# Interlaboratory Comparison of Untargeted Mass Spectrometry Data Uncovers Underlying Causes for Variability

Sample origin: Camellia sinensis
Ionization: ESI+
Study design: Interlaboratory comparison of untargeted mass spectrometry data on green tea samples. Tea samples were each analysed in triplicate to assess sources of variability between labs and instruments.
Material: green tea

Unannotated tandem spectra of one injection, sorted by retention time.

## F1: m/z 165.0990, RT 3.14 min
124.9578,10000;
138.0779,3767;
69.0450,3511;
84.9617,3391;
98.0719,2678;
107.0864,2309;
94.9659,1868;
119.0851,1714;
125.9605,1569;
136.0634,1388;
123.0447,1342;
121.1027,1250;
126.9560,1211;
83.9311,1168;
147.0458,1154;
123.0655,1101;
93.0706,1088;
142.9685,952;
82.0429,890;
123.0849,865;
124.0629,807;
141.0721,799;
113.9638,771;
111.0651,767;
149.0247,702;
111.0757,699;
120.0889,695;
93.0361,653;
84.9377,650;
149.0967,647;
109.0274,623;
109.0512,604;
127.9639,588;
125.0600,581;
91.0538,570;
133.1071,561

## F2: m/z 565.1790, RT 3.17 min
271.0607,10000;
273.0754,3357;
272.0640,1702;
315.0876,602;
195.0300,526;
274.0789,441;
285.0704,425;
405.1170,316

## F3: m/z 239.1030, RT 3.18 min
163.0735,10000;
131.0508,2486;
81.0702,1125;
164.0763,858;
213.0860,802;
151.0368,645;
209.1141,592;
107.0501,573;
197.9059,518;
177.0913,468;
228.0420,441

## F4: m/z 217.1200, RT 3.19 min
155.0710,10000;
189.0916,7119;
173.0813,5938;
111.0448,4526;
201.0920,2786;
136.9313,2573;
159.0811,1945;
174.0687,1687;
157.0661,1404;
131.0874,1246;
190.0969,1104;
169.0668,1041;
83.0491,876;
174.0865,836;
159.1182,830;
186.0692,822;
129.0708,793;
141.0711,765;
173.1326,753;
101.0606,739;
161.0974,664;
191.1054,657;
175.0751,652;
199.1005,609;
145.1030,598;
119.0851,591;
156.0754,535;
201.1657,488;
202.0931,482;
112.0458,471;
156.0551,468;
137.0592,428;
161.1289,424;
161.0605,422;
158.0732,394;
163.0742,380

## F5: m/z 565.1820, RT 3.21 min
271.0964,10000;
271.0600,2096;
272.1001,1851;
273.0752,969;
229.0863,482;
315.0855,421;
433.1508,376;
272.0647,320

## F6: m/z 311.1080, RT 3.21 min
121.0294,10000;
177.0897,2512;
207.1008,1138;
122.0326,724;
297.0771,416;
279.1010,372;
283.0963,332

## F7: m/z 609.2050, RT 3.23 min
301.0714,10000;
463.1245,7363;
464.1281,1871;
302.0750,1802;
303.0858,1749;
465.1319,434;
301.1221,359;
129.0555,300

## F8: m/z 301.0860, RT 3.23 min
177.0558,10000;
153.0190,8021;
179.0347,1859;
163.0731,1761;
177.0885,1689;
286.0479,1392;
178.0586,1137;
261.0768,992;
193.0515,842;
207.0987,818;
154.0229,638;
285.0769,617;
151.0759,574;
137.0244,459;
145.0303,371

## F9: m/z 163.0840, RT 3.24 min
124.9568,10000;
55.0293,2012;
145.0282,1669;
125.9588,1660;
91.0565,1651;
109.0518,1519;
134.0390,1450;
84.9591,1437;
131.0480,1413;
118.0650,1397;
147.0822,1156;
122.9641,1077;
107.0871,965;
121.1015,961;
97.9474,947;
123.0440,947;
107.0508,921;
144.0416,797;
149.0226,757;
105.0718,741;
147.0288,725;
135.0798,713;
81.0706,689;
116.0516,645;
119.0854,644;
95.0509,633;
144.0521,620;
79.0593,591;
103.0553,570;
69.0437,565;
80.0253,561;
83.9305,556;
147.0459,551;
136.0630,536;
117.0340,518;
144.0889,474

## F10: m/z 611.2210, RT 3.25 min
303.0866,10000;
304.0900,1846;
129.0554,1017;
413.1235,970;
263.0554,910;
85.0288,874;
345.0970,809;
195.0292,704;
369.0970,685;
449.1440,575;
431.1338,517;
465.1389,508;
153.0190,496;
177.0552,459;
302.0736,434;
281.0658,432;
303.1378,400;
147.0660,379;
219.0287,372;
301.0710,370;
245.0451,359;
71.0495,321

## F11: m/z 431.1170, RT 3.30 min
369.0608,10000;
413.0872,6763;
329.0656,3833;
370.0637,2137;
299.0552,2034;
271.0606,1896;
414.0908,1848;
271.0963,1785;
367.0817,1746;
273.0751,1586;
315.0510,906;
395.0775,839;
327.0500,809;
387.0731,771;
330.0697,717;
339.0871,659;
341.0663,608;
153.0194,433;
323.0533,417;
368.0855,400;
371.0661,399;
385.0915,388;
311.0568,373;
351.0498,366;
415.0953,330;
300.0596,328;
325.0376,319;
272.0614,307

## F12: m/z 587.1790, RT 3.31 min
121.0294,10000;
137.0242,5054;
311.0921,2732;
122.0330,931;
327.0867,817;
465.1194,646;
449.1225,607;
312.0955,556;
138.0274,339;
447.1082,320;
339.0875,312;
355.0823,305

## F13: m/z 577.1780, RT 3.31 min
431.0979,10000;
413.0874,8232;
369.0607,4021;
432.1009,2529;
414.0906,2098;
329.0664,1724;
370.0641,872;
367.0807,690;
387.0714,610;
433.1042,576;
299.0549,508;
315.0503,445;
415.0933,439;
395.0767,398;
330.0692,362

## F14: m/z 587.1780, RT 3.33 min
121.0293,10000;
137.0244,3770;
311.0918,1417;
327.0856,1113;
122.0327,844;
465.1181,740;
449.1221,380;
138.0275,319

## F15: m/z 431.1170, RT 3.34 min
271.0970,10000;
272.1003,1627;
369.0620,1407;
413.0880,1323;
229.0862,1288;
329.0648,699;
299.0538,665;
271.0596,564;
273.0856,456;
370.0641,405;
367.0798,392;
414.0867,364;
273.0692,338;
121.0282,334;
137.0256,307

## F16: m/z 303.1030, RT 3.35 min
261.0769,10000;
137.0244,3994;
163.0400,2742;
139.0399,2389;
262.0798,1625;
193.0504,1305;
123.0451,1223;
167.0350,564;
261.1247,415;
138.0276,308

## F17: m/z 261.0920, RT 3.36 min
139.0399,10000;
123.0449,9722;
140.0433,848;
124.0479,841;
217.1205,475

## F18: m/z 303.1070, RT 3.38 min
261.0766,10000;
137.0243,3892;
163.0399,2720;
139.0398,2314;
262.0796,1581;
193.0502,1292;
123.0450,1206;
167.0347,534;
261.1243,429;
138.0275,301

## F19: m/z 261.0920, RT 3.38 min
139.0397,10000;
123.0448,9530;
124.0485,789;
140.0428,783;
217.1213,610

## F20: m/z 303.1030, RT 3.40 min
261.0761,10000;
137.0241,4556;
163.0397,2773;
139.0395,2419;
151.0396,1586;
262.0791,1582;
193.0503,1323;
123.0445,1152;
167.0344,570;
261.1215,397;
138.0275,364

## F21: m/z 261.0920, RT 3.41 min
123.0446,10000;
139.0398,9994;
140.0432,1649;
136.9313,1568;
139.0053,1086;
124.0487,542;
139.0145,517;
246.1460,468;
179.0053,411;
217.1228,350;
243.1023,338;
163.0779,331;
201.0576,329;
155.0699,303

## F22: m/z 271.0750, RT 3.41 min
229.0865,10000;
177.0554,3728;
121.0300,3556;
241.0520,2897;
213.0548,2455;
137.0244,2280;
137.0619,2129;
225.0537,1541;
242.0593,1126;
230.0919,1123;
123.0446,1067;
153.0183,924;
245.0826,891;
192.9600,880;
227.0724,876;
253.0531,855;
107.0513,851;
163.0377,774;
147.0453,755;
243.0668,703;
254.0973,689;
215.0680,657;
185.0643,655;
197.0619,652;
165.0912,613

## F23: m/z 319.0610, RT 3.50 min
182.0903,10000;
84.0818,6732;
132.0896,6110;
126.1283,5997;
302.2472,5770;
269.0817,4836;
70.0704,4650;
76.0043,4634;
163.0686,4013;
209.1201,3905;
50.0490,3735;
89.9669,3536;
74.9813,3451;
222.0529,3388

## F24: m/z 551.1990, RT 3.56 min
257.0815,10000;
419.1168,3135;
435.1078,2820;
258.0847,1741;
137.0239,727;
523.1011,363;
393.0968,340;
147.0446,326

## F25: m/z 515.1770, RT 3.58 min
177.0555,10000;
303.0864,2229;
178.0593,1078;
304.0905,513;
109.0297,408;
127.0391,303

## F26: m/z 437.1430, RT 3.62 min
137.0243,10000;
121.0299,9761;
297.0766,1786;
175.0405,1622;
269.0813,1103;
122.0343,717;
138.0261,699;
137.0602,551;
207.0652,458;
147.0441,414;
257.0796,396;
261.0783,380;
301.1109,369;
298.0844,344;
203.0346,329

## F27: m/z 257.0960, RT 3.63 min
137.0248,10000;
147.0450,7366;
215.0702,3566;
239.0724,2295;
159.0812,2093;
216.9800,2031;
211.0768,1546;
187.0758,1506;
197.0642,1343;
243.0627,1131;
136.9319,904;
138.0285,829;
185.0601,664;
163.0391,616;
242.0557,571;
226.0649,570;
197.0530,530;
148.0479,473;
121.0297,465;
169.0647,460;
123.0418,398;
157.0664,390;
212.0840,337;
93.0342,322

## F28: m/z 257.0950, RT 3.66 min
137.0242,10000;
147.0448,6192;
215.0708,2355;
239.0704,2049;
159.0814,1533;
211.0757,1390;
187.0756,1347;
197.0597,954;
242.0570,824;
138.0271,741;
169.0649,629;
163.0397,565;
243.0657,560;
148.0476,529;
171.0803,388;
240.0735,356;
119.0499,326;
185.0604,323

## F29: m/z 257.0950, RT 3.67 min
137.0242,10000;
147.0448,7065;
215.0708,4957;
159.0815,2967;
187.0758,2540;
239.0712,2165;
197.0608,2058;
211.0759,1438;
169.0648,1144;
243.0648,909;
171.0812,866;
242.0579,858;
148.0478,734;
138.0277,705;
163.0401,636;
185.0592,523;
240.0725,474;
136.9322,461;
119.0499,441;
123.0454,423;
137.0604,414;
121.0294,372;
225.0578,302

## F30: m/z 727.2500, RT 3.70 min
291.0871,10000;
177.0556,8164;
167.0350,7812;
309.0976,2571;
97.0291,2434;
245.0813,1898;
292.0905,1742;
257.0814,962;
273.0764,900;
178.0588,876;
168.0377,728;
310.1010,474;
145.0293,448;
189.0920,374;
246.0847,346;
217.0869,315;
291.1364,300
